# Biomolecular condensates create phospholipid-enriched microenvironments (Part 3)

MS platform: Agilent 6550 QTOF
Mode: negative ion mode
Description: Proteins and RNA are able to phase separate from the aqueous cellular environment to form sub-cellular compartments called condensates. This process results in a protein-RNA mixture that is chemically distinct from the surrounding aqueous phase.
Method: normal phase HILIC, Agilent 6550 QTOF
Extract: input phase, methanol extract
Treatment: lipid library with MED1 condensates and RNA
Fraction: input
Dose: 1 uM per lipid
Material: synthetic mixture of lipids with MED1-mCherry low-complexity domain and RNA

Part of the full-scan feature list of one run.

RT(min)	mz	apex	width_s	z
27.14	187.096	8.8e3	90	-
27.16	205.024	9.2e3	14	-
27.18	237.059	3.3e4	8	-
27.18	237.035	2.0e4	8	-
27.18	276.168	8.8e3	7	-
27.26	180.991	9.1e3	19	-
27.26	248.040	8.0e3	10	-
27.27	188.025	1.3e4	163	-
27.27	416.199	9.0e3	6	-
27.27	331.043	8.9e3	8	-
27.29	308.194	9.8e3	97	-
27.31	193.010	1.8e4	9	-
27.31	192.016	1.6e4	54	-
27.36	132.036	9.1e3	102	-
27.37	326.992	1.0e4	4	-
27.37	276.168	8.4e3	7	-
27.39	237.054	3.4e4	35	-
27.39	132.014	1.0e4	83	-
27.39	328.084	9.2e3	7	-
27.42	288.034	1.0e4	84	-
27.42	406.095	9.1e3	79	-
27.44	421.105	9.6e3	82	-
27.46	154.063	8.6e3	7	-
27.47	463.117	8.6e3	22	-
27.49	275.057	1.1e4	21	-
27.51	187.063	8.8e3	36	-
27.54	237.035	2.0e4	27	-
27.54	176.999	1.0e4	12	-
27.54	142.995	9.8e3	16	-
27.56	192.030	2.1e4	8	-
27.59	209.028	1.3e4	159	-
27.61	237.059	3.4e4	27	-
27.61	421.104	8.8e3	6	-
27.67	237.054	3.4e4	30	-
27.69	185.155	1.2e4	156	-
27.69	256.236	1.1e4	109	-
27.69	167.071	9.7e3	14	-
27.70	132.014	1.0e4	13	-
27.74	153.014	1.2e4	123	-
27.75	257.139	1.3e4	170	-
27.75	115.076	1.1e4	12	-
27.75	628.140	1.0e4	86	-
27.75	207.011	9.5e3	6	-
27.80	326.994	1.2e4	26	-
27.90	341.009	1.1e4	133	-
27.94	141.092	1.2e4	116	-
27.94	325.166	9.6e3	11	-
27.97	256.236	9.9e3	5	-
27.99	628.140	9.8e3	11	-
28.02	167.071	1.0e4	10	-
28.22	256.236	1.1e4	13	-
28.22	231.049	1.1e4	146	-
28.25	192.034	2.4e4	37	-
28.25	235.161	1.1e4	19	-
28.28	141.092	1.2e4	17	-
28.33	192.016	1.7e4	31	-
28.33	129.092	1.2e4	28	-
28.37	204.943	1.2e4	142	-
28.40	289.254	1.3e4	7	-
28.40	297.006	1.1e4	13	-
28.48	237.059	3.1e4	7	-
28.50	141.092	1.1e4	7	-
28.61	226.993	1.3e4	88	-
28.61	153.015	1.1e4	8	-
28.65	972.139	1.2e4	146	-
28.73	399.200	1.1e4	6	-
28.78	75.009	1.4e4	172	-
28.90	209.028	1.2e4	9	-
